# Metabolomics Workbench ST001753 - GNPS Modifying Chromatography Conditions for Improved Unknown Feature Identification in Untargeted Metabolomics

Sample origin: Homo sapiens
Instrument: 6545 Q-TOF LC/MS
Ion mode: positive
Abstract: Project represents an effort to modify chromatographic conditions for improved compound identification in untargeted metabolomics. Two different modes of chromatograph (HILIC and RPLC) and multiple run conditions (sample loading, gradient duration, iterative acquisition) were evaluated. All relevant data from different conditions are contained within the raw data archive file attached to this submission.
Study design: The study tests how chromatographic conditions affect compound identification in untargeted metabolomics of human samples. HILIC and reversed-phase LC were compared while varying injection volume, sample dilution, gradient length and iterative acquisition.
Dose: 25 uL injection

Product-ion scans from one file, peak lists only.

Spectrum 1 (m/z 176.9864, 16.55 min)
162.0305 2
134.0360 3
132.9956 41
127.0373 3
121.0658 1
117.0311 10
116.9620 1
105.0694 5
103.0549 3
102.0547 2
91.0522 3
89.0391 3
88.0442 2
82.9982 1
78.0461 1
77.0382 3
60.0457 1
56.9649 100

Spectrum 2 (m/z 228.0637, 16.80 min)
210.0885 18
200.1060 11
186.0888 11
182.0558 100
172.0399 30
171.1003 27
167.0685 20
166.0489 27
160.0724 38
154.1530 10
146.0574 38
129.0712 15
127.1238 62
126.0893 72
126.0526 57
114.0915 17
109.0634 31
83.0477 59

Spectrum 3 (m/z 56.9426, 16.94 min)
56.9413 100
42.0337 28

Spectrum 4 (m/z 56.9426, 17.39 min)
56.9411 100
55.0417 6
42.0340 44
41.0262 13

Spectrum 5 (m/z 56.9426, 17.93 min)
56.9425 100
42.0344 33

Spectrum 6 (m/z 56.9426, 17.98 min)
56.9415 100
42.0336 40
41.0382 12

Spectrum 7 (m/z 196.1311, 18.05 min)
196.1288 55
180.9590 11
154.9767 14
152.9616 40
149.9884 12
138.9504 22
136.0438 19
135.9977 12
131.1277 19
126.0488 15
107.9657 18
98.0691 22
91.0520 15
81.0313 100
78.9666 17
72.9368 21
55.9343 20
45.0326 30

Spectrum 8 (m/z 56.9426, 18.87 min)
56.9417 100
42.0343 16
41.0243 6

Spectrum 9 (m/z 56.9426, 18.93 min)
56.9413 100
42.0339 8
41.0265 4
40.0261 2

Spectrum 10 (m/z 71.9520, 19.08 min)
71.9517 79
70.0672 4
69.0561 6
58.0601 4
57.0575 100
56.0498 30
55.9575 11
55.9344 25
55.0546 58
53.0386 8
44.0747 1
44.0514 18
43.9513 2
42.0341 54

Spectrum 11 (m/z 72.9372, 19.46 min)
72.9371 100
58.0624 1
57.0561 3
56.9645 10
56.0587 1
55.9697 1
55.9555 3
55.9348 57
55.0542 13
45.0338 4
44.9923 7
44.0368 2
42.0346 4
41.0386 3

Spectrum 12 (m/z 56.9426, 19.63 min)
56.9423 100
42.0343 26
41.0389 13
41.0250 3

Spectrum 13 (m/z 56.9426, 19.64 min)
56.9425 100
53.0358 3
42.0463 8
42.0339 27
41.0391 30

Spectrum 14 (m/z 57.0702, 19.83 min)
42.0340 68
41.0394 100

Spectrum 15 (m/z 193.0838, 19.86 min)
193.0866 66
165.0866 14
157.0958 26
130.9143 22
130.8962 27
126.9997 17
125.0389 27
123.0107 44
122.1056 28
116.8945 56
104.9583 9
100.9885 11
95.0470 20
91.0553 48
81.0680 17
73.0288 100
71.0685 46
45.0326 36

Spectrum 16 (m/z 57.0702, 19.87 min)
53.0727 13
43.0417 54
42.0350 27
41.0391 100

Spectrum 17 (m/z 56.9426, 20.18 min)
56.9422 100
54.0331 2
42.0328 10

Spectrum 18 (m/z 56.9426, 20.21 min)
56.9420 100
42.0339 28
42.0106 12

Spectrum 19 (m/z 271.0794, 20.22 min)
271.0786 100
225.0735 81
225.0400 18
197.0407 17
189.1259 14
183.0265 37
181.0670 17
179.0310 30
152.9972 20
138.0591 16
130.0643 30
113.9647 28
109.9483 29
104.0590 35
102.0918 17
94.0660 13
85.0296 24
83.0510 41

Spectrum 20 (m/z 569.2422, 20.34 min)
569.2402 80
558.9908 2
551.9540 4
526.2726 2
505.0490 2
502.9938 3
453.3104 2
450.2582 2
409.1057 2
407.8055 3
394.2108 10
393.2094 100
387.1395 2
336.1011 2
289.0439 2
259.0941 2
240.1338 2
86.0950 2

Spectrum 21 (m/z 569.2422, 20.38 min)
569.2397 100
560.2465 6
547.7244 7
535.3165 9
496.2296 7
482.2200 6
471.7511 11
465.7835 6
456.9863 6
456.8985 5
405.2101 7
399.8878 8
393.2102 78
357.1777 6
322.9667 6
265.0719 8
141.1040 7
129.1017 5

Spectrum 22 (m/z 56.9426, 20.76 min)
56.9419 100
42.0338 14
42.0105 17
41.0258 5

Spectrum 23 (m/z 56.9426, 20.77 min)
56.9418 100
41.0369 6
41.0267 10

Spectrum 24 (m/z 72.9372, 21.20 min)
72.9371 100
58.0606 2
57.0574 13
56.0490 2
55.9345 78
55.0552 4
53.0385 1
45.0329 2
43.0173 1
42.0334 2

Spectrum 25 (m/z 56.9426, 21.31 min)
56.9422 100
42.0342 5
41.0382 8

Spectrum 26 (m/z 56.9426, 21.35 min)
56.9413 100
42.0340 39

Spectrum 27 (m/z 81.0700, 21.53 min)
81.0704 37
79.0535 41
77.0370 4
65.0394 15
62.9637 19
54.0343 13
53.0722 1
53.0393 100
51.0220 10
41.0688 1
41.0396 93

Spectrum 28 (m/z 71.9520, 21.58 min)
71.9519 100
57.3547 1
57.3167 1
57.0576 39
56.9648 5
56.1157 1
56.0499 27
55.9572 5
55.9338 8
55.0543 37
53.0393 3
44.2874 2
42.0338 41

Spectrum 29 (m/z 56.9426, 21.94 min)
56.9420 100
42.0331 13
41.0387 18

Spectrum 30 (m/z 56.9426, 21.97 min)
56.9422 100
42.0338 5
